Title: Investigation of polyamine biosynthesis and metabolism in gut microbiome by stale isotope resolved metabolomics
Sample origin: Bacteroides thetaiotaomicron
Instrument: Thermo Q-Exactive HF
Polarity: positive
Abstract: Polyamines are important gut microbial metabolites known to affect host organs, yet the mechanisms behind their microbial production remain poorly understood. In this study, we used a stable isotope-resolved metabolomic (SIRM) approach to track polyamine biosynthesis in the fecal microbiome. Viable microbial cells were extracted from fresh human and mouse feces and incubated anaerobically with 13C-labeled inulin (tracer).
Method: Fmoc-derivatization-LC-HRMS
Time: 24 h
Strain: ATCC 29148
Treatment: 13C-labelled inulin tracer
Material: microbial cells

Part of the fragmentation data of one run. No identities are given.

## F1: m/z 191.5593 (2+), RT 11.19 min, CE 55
56.966;27
91.055;8
105.070;7
105.963;3
133.065;5
133.101;5
149.028;10
165.070;10
167.038;26
168.996;5
169.018;6
169.065;7
176.039;6
178.054;19
178.078;89
179.086;100
180.089;20
187.028;5
189.070;5
196.065;5
202.610;10
304.866;5

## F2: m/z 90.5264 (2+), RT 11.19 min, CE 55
56.966;8
58.113;6
61.342;7
62.024;5
65.039;17
65.923;7
66.031;6
72.045;6
72.938;18
77.714;7
87.005;34
88.005;10
88.554;6
97.010;9
98.513;8
108.262;6
108.959;6
113.964;100
115.964;39
116.972;8
117.960;11
128.719;6
131.975;30
154.355;6
154.990;7
159.182;6
161.737;6

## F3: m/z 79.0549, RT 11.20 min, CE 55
50.703;7
51.024;10
53.039;28
54.551;7
61.076;7
61.105;7
61.142;7
65.906;7
65.925;7
65.959;6
66.094;7
67.359;6
68.701;7
71.538;7
77.039;13
79.055;100

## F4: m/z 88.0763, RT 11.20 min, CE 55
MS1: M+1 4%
70.066;1
73.028;1
88.076;100

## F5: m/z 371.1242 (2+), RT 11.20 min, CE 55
55.055;5
57.071;5
67.055;10
69.071;7
81.071;16
83.086;6
84.081;5
93.071;4
95.086;15
109.102;7
121.102;4
148.008;4
165.070;6
167.038;5
178.054;7
178.078;65
179.086;100
180.089;29
192.034;9
193.065;10
194.049;10
196.065;3
203.176;3
203.188;6
210.044;3
211.977;4
212.060;7
273.044;4
304.866;5

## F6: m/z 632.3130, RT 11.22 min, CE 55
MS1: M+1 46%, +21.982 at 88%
72.082;4
100.076;24
113.071;4
155.118;8
178.078;47
179.086;100
180.089;9
304.874;8

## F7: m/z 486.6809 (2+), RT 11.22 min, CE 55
105.070;15
158.049;3
178.078;50
179.086;100
180.089;14
186.044;6
202.039;4
203.070;5
211.940;3
229.050;12
247.060;14
252.065;3
263.047;14
273.040;7
319.109;6

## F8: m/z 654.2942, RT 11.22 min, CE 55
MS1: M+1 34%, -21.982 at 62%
54.907;5
66.056;6
107.132;7
119.086;24
165.070;7
177.001;5
178.078;59
179.086;100
180.089;16
203.077;6
210.158;10
246.242;6
304.861;11
304.882;21
372.684;6
405.735;5
481.537;6
501.268;6
513.875;6
595.827;7

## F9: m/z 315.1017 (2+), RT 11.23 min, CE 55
50.915;6
51.181;6
52.654;5
53.297;5
56.966;7
57.071;16
58.728;6
59.048;5
65.919;6
65.973;6
71.086;9
78.227;6
78.483;6
84.441;6
93.071;8
95.086;7
115.860;7
119.465;6
121.065;11
133.019;5
170.529;6
176.945;6
178.078;60
179.086;100
180.089;10
185.060;7
191.649;6
199.367;6
203.047;6
229.050;16
247.060;16
293.120;6
324.477;6
366.848;6
519.702;6
524.235;7

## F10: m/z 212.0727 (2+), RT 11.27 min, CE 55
56.966;16
149.028;14
167.038;22
169.017;4
176.039;4
178.054;20
178.078;59
179.086;100
180.089;16
196.065;9

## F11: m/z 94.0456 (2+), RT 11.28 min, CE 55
53.039;64
63.689;34
66.101;38
66.132;38
66.137;36
67.055;93
71.030;91
71.639;35
74.701;35
82.538;39
91.055;100
105.045;63
136.904;31
155.035;34

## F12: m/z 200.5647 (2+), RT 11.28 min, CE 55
54.538;4
56.442;4
56.966;5
58.813;4
65.929;4
65.933;4
65.973;4
66.047;6
66.112;4
74.056;4
74.570;4
80.943;5
90.948;4
91.055;21
105.070;5
106.074;5
107.394;4
115.980;9
131.974;22
149.005;16
149.985;13
150.984;5
165.000;12
165.070;20
167.000;12
167.038;4
178.078;100
179.086;81
180.089;16
180.995;9
185.372;4
192.033;7
210.043;5
242.327;4
304.858;9
304.880;22

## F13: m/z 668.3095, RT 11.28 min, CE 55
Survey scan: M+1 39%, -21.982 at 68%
58.932;7
65.987;7
69.006;8
70.066;8
77.963;8
81.076;8
90.914;7
165.987;7
178.078;44
179.086;100
180.089;11
224.173;13
225.876;7
290.325;8
304.877;25
485.163;7
528.787;8

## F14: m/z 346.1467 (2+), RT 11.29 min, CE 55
56.966;5
105.070;3
149.027;4
167.038;6
178.054;11
178.078;80
179.086;100
180.089;18
196.065;3
206.070;6
206.382;4
241.054;14
253.054;3
255.033;5
259.065;4
273.044;13

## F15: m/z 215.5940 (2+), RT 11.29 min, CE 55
56.966;18
142.054;4
158.049;7
160.065;10
162.080;4
178.078;50
179.086;100
180.089;15
206.070;20
224.080;9

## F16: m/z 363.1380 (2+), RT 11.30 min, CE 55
56.966;8
149.028;8
167.038;18
178.054;22
178.078;79
179.086;100
180.089;12
196.065;8
241.054;10
255.033;4
273.044;10
344.133;3

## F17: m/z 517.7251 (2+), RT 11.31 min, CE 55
167.038;7
178.054;14
178.078;54
179.086;100
180.089;14
192.034;3
196.065;4
241.054;8
255.033;4
273.044;6
344.132;4

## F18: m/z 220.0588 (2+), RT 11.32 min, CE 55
91.055;13
105.070;11
149.005;7
161.096;4
165.000;11
165.070;8
177.128;9
178.078;64
179.086;100
180.089;17
180.995;7
192.033;27
194.027;4
194.049;4
202.161;4
202.173;4
203.143;7
210.044;12
304.868;5

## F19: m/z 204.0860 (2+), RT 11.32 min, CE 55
56.966;13
59.735;5
65.923;5
72.938;32
72.959;6
74.501;6
77.009;25
78.010;6
88.612;5
90.948;16
91.055;13
95.019;6
105.070;8
107.086;8
113.964;83
118.066;9
119.086;6
119.269;6
121.044;5
131.975;44
144.081;19
146.060;34
149.023;45
149.895;5
154.990;17
162.076;6
165.070;8
177.071;7
178.078;75
179.086;100
180.089;24
188.071;6
189.115;12
213.804;5
304.876;5
312.201;6

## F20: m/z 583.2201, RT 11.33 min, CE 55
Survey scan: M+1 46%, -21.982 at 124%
55.910;5
56.965;6
80.882;7
80.885;6
80.947;6
127.842;6
178.078;63
179.086;100
180.089;19
204.876;12
204.887;21
304.867;16
356.288;6
408.116;6
496.950;6
523.977;6
528.240;6

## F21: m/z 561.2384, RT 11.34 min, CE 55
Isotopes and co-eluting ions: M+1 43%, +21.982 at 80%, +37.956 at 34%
178.078;40
179.086;100
180.089;6

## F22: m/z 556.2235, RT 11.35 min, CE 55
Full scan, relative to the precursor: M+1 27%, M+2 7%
95.061;12
112.087;4
178.078;58
179.086;100
180.089;8

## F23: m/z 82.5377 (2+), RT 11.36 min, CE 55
55.055;8
56.050;100
56.966;22
67.042;4
67.511;5
76.516;3

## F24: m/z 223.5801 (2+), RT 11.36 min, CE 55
56.966;5
57.936;4
72.938;7
77.009;5
79.055;4
81.071;4
90.948;6
91.055;6
92.368;4
93.070;16
102.949;4
113.964;16
114.949;4
119.050;4
121.065;8
131.974;7
132.959;6
149.024;6
155.975;11
158.026;6
165.055;8
165.070;26
176.037;4
177.957;8
178.078;63
179.086;100
180.008;22
180.089;16
181.065;4
204.088;13
205.003;12
208.112;14
226.043;10
227.022;13
239.016;5
304.873;10

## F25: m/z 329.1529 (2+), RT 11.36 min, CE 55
52.816;3
56.966;5
58.702;4
60.981;3
65.847;3
67.497;3
71.214;3
74.289;3
81.070;3
92.597;3
92.704;3
95.086;3
110.154;4
123.479;3
129.018;17
139.003;3
165.066;4
178.078;76
179.086;100
180.089;16
202.107;4
206.070;10
232.062;3
241.054;13
253.055;4
259.064;3
271.065;4
273.044;12
274.918;3
304.873;3
327.115;4
359.466;3
400.469;3
461.840;3
463.283;3
496.398;3

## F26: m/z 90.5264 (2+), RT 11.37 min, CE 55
50.749;5
54.491;5
55.935;6
56.966;8
57.936;6
62.024;6
63.537;4
65.039;13
65.402;5
65.860;4
65.889;4
65.910;5
71.349;5
72.045;8
72.938;19
77.549;5
87.005;41
88.005;19
97.010;9
98.513;10
108.959;8
112.521;5
112.626;5
113.964;100
115.965;50
116.972;20
117.725;5
117.960;12
131.974;37
133.975;7
142.153;4
154.990;9
177.977;4

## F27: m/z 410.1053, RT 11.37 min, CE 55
170.097;6
178.078;65
179.086;100
180.090;8
304.869;10

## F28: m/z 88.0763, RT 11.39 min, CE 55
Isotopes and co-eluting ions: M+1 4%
70.066;1
88.076;100

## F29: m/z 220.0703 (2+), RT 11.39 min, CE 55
91.055;9
105.070;8
149.005;6
161.096;3
165.000;6
165.070;5
177.127;7
178.078;63
179.086;100
180.089;15
180.995;5
192.033;44
194.027;4
194.049;6
201.043;3
203.143;7
205.503;4
210.044;15
233.060;3

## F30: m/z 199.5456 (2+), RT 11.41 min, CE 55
52.303;4
52.454;4
56.943;4
60.808;4
61.167;4
65.757;4
67.055;6
68.339;4
69.071;9
72.938;4
74.097;22
79.055;5
81.070;9
83.086;6
90.948;5
91.055;20
95.086;11
99.135;4
100.076;8
105.070;14
130.065;4
149.005;11
153.102;4
165.000;13
165.070;12
166.979;6
178.078;100
179.086;94
180.089;18
180.995;9
192.033;19
194.026;6
204.128;9
204.139;6
210.044;9
304.880;10

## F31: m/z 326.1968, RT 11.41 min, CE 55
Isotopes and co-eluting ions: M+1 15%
75.027;4
81.070;5
93.037;11
130.066;3
137.009;3
153.004;23
155.019;24
156.999;5
171.014;100
172.014;4
178.036;3
178.078;11
179.086;25
180.089;6
194.030;10

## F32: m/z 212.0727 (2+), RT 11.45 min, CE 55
56.966;18
107.000;7
116.006;9
124.003;6
149.028;9
165.070;14
166.073;3
167.038;24
169.017;5
176.039;5
178.054;19
178.078;75
179.086;100
180.089;14
183.081;8
185.049;4
187.028;4
193.065;3
196.065;8

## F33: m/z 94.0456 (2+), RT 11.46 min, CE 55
53.039;38
55.055;21
59.461;18
65.988;18
67.055;100
68.613;25
71.030;51
71.415;16
71.485;24
71.550;19
71.608;18
74.493;19
74.593;22
77.039;19
77.695;18
77.706;19
77.757;19
77.825;17
80.035;32
81.112;20
91.055;68
97.331;22
105.045;19
128.212;20
136.594;21
136.846;21
137.867;21
141.139;20

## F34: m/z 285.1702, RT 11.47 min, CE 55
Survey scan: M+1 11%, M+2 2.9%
137.009;4
153.004;20
155.019;25
156.999;6
171.014;100
172.013;4
172.994;6
178.035;4
194.030;8

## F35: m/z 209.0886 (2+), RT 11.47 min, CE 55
56.966;3
57.071;3
69.071;4
81.070;7
83.086;3
93.070;8
95.086;13
107.086;5
117.960;10
118.968;4
120.081;14
121.101;4
135.970;4
149.133;9
152.062;6
153.070;29
154.073;4
166.078;3
172.028;4
178.078;14
179.086;19
180.089;3
181.065;100
182.069;8
203.055;15
304.874;12

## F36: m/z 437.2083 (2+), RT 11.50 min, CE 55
95.086;7
107.086;6
119.086;7
121.005;6
130.010;14
131.038;10
147.033;8
149.024;13
149.049;34
159.117;5
167.059;9
172.065;6
178.078;9
179.002;9
179.086;26
186.008;23
195.013;43
195.515;7
197.012;38
204.018;6
206.521;10
215.023;12
222.992;19
235.065;11
241.002;30
246.007;5
253.075;100
254.078;11
265.075;11
271.085;48
276.091;12
279.054;21
294.101;5
297.065;54
298.068;6
320.081;6

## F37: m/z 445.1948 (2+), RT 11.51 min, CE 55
72.938;14
81.034;9
90.948;11
91.058;12
105.034;96
149.024;100
166.979;43
168.959;14
178.078;25
178.979;10
179.086;54
180.089;12
182.974;32
184.990;12
193.977;12
193.994;33
194.974;69
196.974;16
198.969;13
200.984;23
202.999;14
203.481;19
205.502;12
210.969;13
212.985;38
214.985;12
217.990;16
220.953;25
222.969;13
227.972;10
238.964;47
251.036;36
261.980;9
295.027;9
304.869;15
324.979;16

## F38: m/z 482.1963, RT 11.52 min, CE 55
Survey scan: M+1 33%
107.050;3
123.044;5
133.065;5
178.078;37
179.086;100
180.089;7

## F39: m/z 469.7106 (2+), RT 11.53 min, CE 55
105.034;5
131.038;5
146.060;4
147.033;3
149.023;4
149.049;13
167.059;7
178.018;4
178.078;54
179.086;100
180.089;13
181.035;7
187.024;7
188.071;5
197.012;10
199.045;5
202.182;11
202.193;5
215.023;4
241.002;6
253.053;3
253.075;15
271.085;8
279.054;4
281.049;4
297.065;6
304.871;10
311.295;4
312.298;5
353.106;5
371.116;4

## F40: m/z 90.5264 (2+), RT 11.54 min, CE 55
53.361;5
56.586;5
57.936;6
65.039;27
65.827;6
65.856;5
65.905;6
68.522;6
68.584;5
71.342;6
72.938;27
74.283;6
74.345;5
74.356;5
74.428;5
77.542;6
80.991;5
81.033;6
87.005;32
88.005;15
88.879;5
97.010;9
98.513;7
99.014;5
99.412;5
99.513;7
113.964;100
115.965;54
116.972;20
117.960;11
131.974;28
133.975;16
154.990;13
167.267;6
